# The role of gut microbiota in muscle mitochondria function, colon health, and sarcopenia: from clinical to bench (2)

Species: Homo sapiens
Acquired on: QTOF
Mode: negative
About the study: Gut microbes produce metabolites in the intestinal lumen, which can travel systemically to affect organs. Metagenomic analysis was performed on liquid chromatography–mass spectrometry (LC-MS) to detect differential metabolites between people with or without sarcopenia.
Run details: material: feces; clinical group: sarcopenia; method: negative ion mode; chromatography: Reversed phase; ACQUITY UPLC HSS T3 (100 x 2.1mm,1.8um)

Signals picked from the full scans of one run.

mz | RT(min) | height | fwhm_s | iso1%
337.076 | 0.84 | 4.2e2 | 2 | -
554.170 | 0.84 | 4.0e2 | 2 | -
237.097 | 0.84 | 4.0e2 | 3 | -
531.154 | 0.84 | 3.9e2 | 2 | -
538.180 | 0.84 | 3.9e2 | 2 | -
381.102 | 0.84 | 3.9e2 | 3 | -
138.057 | 0.84 | 3.9e2 | 7 | -
402.102 | 0.84 | 3.5e2 | 2 | -
539.160 | 0.84 | 2.8e2 | 2 | -
129.020 | 0.85 | 1.3e3 | 3 | -
159.030 | 0.85 | 1.3e3 | 5 | -
413.122 | 0.85 | 1.3e3 | 2 | -
230.067 | 0.85 | 1.3e3 | 4 | -
289.140 | 0.85 | 1.2e3 | 3 | -
629.191 | 0.85 | 1.2e3 | 3 | 31
303.072 | 0.85 | 1.2e3 | 3 | -
449.128 | 0.85 | 1.2e3 | 3 | 26
205.072 | 0.85 | 1.2e3 | 3 | -
263.076 | 0.85 | 1.2e3 | 4 | -
435.120 | 0.85 | 1.2e3 | 2 | -
289.092 | 0.85 | 1.2e3 | 5 | -
245.068 | 0.85 | 1.1e3 | 3 | -
216.053 | 0.85 | 1.1e3 | 4 | -
272.080 | 0.85 | 1.1e3 | 4 | -
110.985 | 0.85 | 1.1e3 | 4 | -
289.056 | 0.85 | 1.1e3 | 2 | -
433.109 | 0.85 | 1.0e3 | 3 | -
291.071 | 0.85 | 1.0e3 | 3 | -
361.112 | 0.85 | 1.0e3 | 4 | 33
160.062 | 0.85 | 9.9e2 | 5 | -
583.122 | 0.85 | 9.9e2 | 4 | -
301.102 | 0.85 | 9.0e2 | 2 | -
415.171 | 0.85 | 8.7e2 | 3 | -
155.009 | 0.85 | 8.4e2 | 5 | -
276.073 | 0.85 | 8.3e2 | 3 | -
379.125 | 0.85 | 8.2e2 | 3 | -
363.088 | 0.85 | 7.1e2 | 3 | -
365.108 | 0.85 | 7.1e2 | 4 | -
463.111 | 0.85 | 6.5e2 | 3 | -
216.088 | 0.85 | 6.4e2 | 3 | -
415.104 | 0.85 | 6.3e2 | 2 | -
437.131 | 0.85 | 6.1e2 | 2 | -
99.009 | 0.85 | 6.1e2 | 5 | -
457.120 | 0.85 | 6.0e2 | 2 | -
601.161 | 0.85 | 5.9e2 | 2 | -
377.109 | 0.85 | 5.8e2 | 3 | -
557.169 | 0.85 | 5.8e2 | 2 | -
552.203 | 0.85 | 5.7e2 | 2 | -
505.120 | 0.85 | 5.6e2 | 2 | -
434.129 | 0.85 | 5.6e2 | 2 | -
314.139 | 0.85 | 5.5e2 | 2 | -
457.155 | 0.85 | 5.2e2 | 4 | -
258.061 | 0.85 | 5.1e2 | 3 | -
103.040 | 0.85 | 5.0e2 | 3 | -
559.184 | 0.85 | 4.9e2 | 2 | -
94.030 | 0.85 | 4.9e2 | 4 | -
425.131 | 0.85 | 4.9e2 | 3 | -
347.101 | 0.85 | 4.7e2 | 3 | -
309.081 | 0.85 | 4.6e2 | 3 | -
248.077 | 0.85 | 4.6e2 | 2 | -
501.145 | 0.85 | 4.5e2 | 2 | -
253.049 | 0.85 | 4.4e2 | 3 | -
277.055 | 0.85 | 4.3e2 | 3 | -
555.155 | 0.85 | 4.2e2 | 2 | -
465.122 | 0.85 | 4.2e2 | 2 | -
204.087 | 0.85 | 4.1e2 | 5 | -
225.007 | 0.85 | 4.1e2 | 3 | -
108.046 | 0.85 | 4.0e2 | 3 | -
408.097 | 0.85 | 3.9e2 | 2 | -
379.086 | 0.85 | 3.9e2 | 3 | -
232.084 | 0.85 | 3.9e2 | 7 | -
420.116 | 0.85 | 3.8e2 | 2 | -
745.175 | 0.85 | 3.7e2 | 2 | -
447.116 | 0.85 | 3.7e2 | 2 | -
300.075 | 0.85 | 3.6e2 | 2 | -
343.152 | 0.85 | 3.5e2 | 2 | -
791.242 | 0.85 | 3.3e2 | 2 | -
350.109 | 0.85 | 2.7e2 | 2 | -
187.072 | 0.86 | 1.3e3 | 4 | -
189.041 | 0.86 | 1.1e3 | 3 | -
217.072 | 0.86 | 1.0e3 | 5 | -
259.082 | 0.86 | 1.0e3 | 4 | -
292.103 | 0.86 | 1.0e3 | 3 | -
259.046 | 0.86 | 1.0e3 | 2 | -
185.046 | 0.86 | 9.5e2 | 7 | -
257.067 | 0.86 | 9.2e2 | 5 | -
527.162 | 0.86 | 9.0e2 | 4 | 40
512.160 | 0.86 | 9.0e2 | 4 | -
317.097 | 0.86 | 8.9e2 | 2 | -
99.046 | 0.86 | 8.8e2 | 3 | -
97.030 | 0.86 | 8.7e2 | 5 | -
460.129 | 0.86 | 7.9e2 | 2 | -
167.022 | 0.86 | 7.1e2 | 2 | -
611.181 | 0.86 | 7.0e2 | 3 | -
565.112 | 0.86 | 7.0e2 | 3 | -
483.135 | 0.86 | 6.8e2 | 2 | -
431.115 | 0.86 | 6.5e2 | 3 | -
269.043 | 0.86 | 6.4e2 | 4 | -
411.114 | 0.86 | 6.4e2 | 3 | -
271.082 | 0.86 | 6.1e2 | 7 | -
273.068 | 0.86 | 6.1e2 | 3 | -
261.061 | 0.86 | 6.1e2 | 3 | -
229.074 | 0.86 | 5.7e2 | 5 | -
395.112 | 0.86 | 5.6e2 | 4 | -
80.965 | 0.86 | 5.6e2 | 9 | -
145.051 | 0.86 | 5.4e2 | 4 | -
139.040 | 0.86 | 5.3e2 | 4 | -
455.138 | 0.86 | 5.2e2 | 4 | -
271.056 | 0.86 | 5.1e2 | 5 | -
495.181 | 0.86 | 5.0e2 | 4 | -
495.107 | 0.86 | 4.9e2 | 2 | -
333.083 | 0.86 | 4.8e2 | 2 | -
405.078 | 0.86 | 4.7e2 | 2 | -
393.104 | 0.86 | 4.6e2 | 3 | -
242.071 | 0.86 | 4.5e2 | 4 | -
459.168 | 0.86 | 4.4e2 | 3 | -
513.147 | 0.86 | 4.4e2 | 2 | -
227.058 | 0.86 | 4.4e2 | 5 | -
179.038 | 0.86 | 4.3e2 | 6 | -
302.090 | 0.86 | 4.2e2 | 3 | -
205.036 | 0.86 | 4.1e2 | 2 | -
285.062 | 0.86 | 4.1e2 | 4 | -
83.051 | 0.86 | 3.6e2 | 3 | -
370.098 | 0.87 | 1.2e3 | 4 | 30
530.136 | 0.87 | 1.0e3 | 3 | -
170.045 | 0.87 | 9.8e2 | 3 | -
286.093 | 0.87 | 9.7e2 | 5 | -
100.077 | 0.87 | 9.2e2 | 2 | -
243.062 | 0.87 | 8.7e2 | 5 | -
388.107 | 0.87 | 8.6e2 | 5 | -
314.073 | 0.87 | 6.9e2 | 5 | -
335.027 | 0.87 | 5.7e2 | 2 | -
269.068 | 0.87 | 5.3e2 | 3 | -
442.120 | 0.87 | 4.8e2 | 2 | -
171.031 | 0.87 | 4.4e2 | 3 | -
331.066 | 0.87 | 4.1e2 | 3 | -
419.080 | 0.87 | 8.3e2 | 5 | -
330.047 | 0.87 | 7.5e2 | 4 | -
548.146 | 0.87 | 5.9e2 | 4 | -
135.031 | 0.88 | 6.7e2 | 5 | -
180.066 | 0.88 | 6.3e2 | 6 | -
199.062 | 0.88 | 6.0e2 | 5 | -
291.988 | 0.88 | 4.5e2 | 11 | -
352.087 | 0.88 | 3.7e2 | 3 | -
438.093 | 0.88 | 3.4e2 | 2 | -
201.025 | 0.89 | 1.0e3 | 2 | -
219.977 | 0.89 | 5.8e2 | 3 | -
108.021 | 0.90 | 5.2e2 | 4 | -
288.070 | 0.91 | 5.6e2 | 4 | -
178.951 | 0.91 | 5.4e2 | 5 | -
169.018 | 0.91 | 1.3e3 | 5 | -
186.077 | 0.91 | 8.5e2 | 4 | -
146.966 | 0.92 | 7.7e2 | 5 | -
81.954 | 0.92 | 3.2e2 | 7 | -
269.914 | 0.93 | 4.5e2 | 10 | -
981.016 | 0.93 | 3.5e2 | 13 | -
82.955 | 0.94 | 4.0e2 | 8 | -
311.090 | 0.94 | 3.8e2 | 2 | -
232.882 | 0.95 | 3.9e2 | 5 | -
216.910 | 0.96 | 7.7e2 | 4 | -
127.871 | 0.96 | 3.0e2 | 3 | -
143.865 | 0.96 | 4.6e2 | 2 | -
157.060 | 0.96 | 3.8e2 | 4 | -
125.874 | 0.96 | 3.6e2 | 4 | -
111.009 | 0.96 | 3.1e2 | 7 | -
175.071 | 0.96 | 2.9e2 | 4 | -
467.139 | 0.96 | 2.4e2 | 4 | -
130.088 | 0.98 | 1.1e3 | 4 | -
94.030 | 0.98 | 3.7e2 | 5 | -
177.040 | 0.98 | 3.0e2 | 2 | -
112.041 | 0.98 | 2.9e2 | 4 | -
236.067 | 0.99 | 3.1e2 | 2 | -
244.080 | 0.99 | 2.7e2 | 3 | -
205.071 | 0.99 | 2.7e2 | 4 | -
354.058 | 1.00 | 4.3e2 | 2 | -
201.077 | 1.01 | 5.4e2 | 5 | -
199.062 | 1.01 | 3.5e2 | 7 | -
189.957 | 1.01 | 1.3e3 | 12 | -
249.978 | 1.01 | 1.2e3 | 11 | -
184.063 | 1.01 | 9.6e2 | 8 | -
130.944 | 1.02 | 3.9e2 | 11 | -
190.018 | 1.02 | 3.2e2 | 3 | -
245.113 | 1.02 | 3.0e2 | 5 | -
165.912 | 1.05 | 3.4e2 | 3 | -
137.036 | 1.08 | 1.2e3 | 3 | -
125.874 | 1.08 | 7.8e2 | 4 | -
103.920 | 1.08 | 4.5e2 | 13 | -
384.934 | 1.08 | 4.0e2 | 8 | -
140.083 | 1.08 | 3.8e2 | 5 | -
203.104 | 1.08 | 3.8e2 | 2 | -
141.868 | 1.09 | 1.2e3 | 5 | -
143.865 | 1.09 | 1.0e3 | 4 | -
257.819 | 1.09 | 8.8e2 | 3 | -
127.871 | 1.09 | 5.8e2 | 3 | -
116.929 | 1.09 | 4.5e2 | 11 | -
158.046 | 1.09 | 3.1e2 | 6 | -
187.108 | 1.10 | 5.9e2 | 3 | -
244.130 | 1.10 | 4.1e2 | 3 | -
88.989 | 1.11 | 5.1e2 | 8 | -
360.079 | 1.11 | 3.7e2 | 7 | -
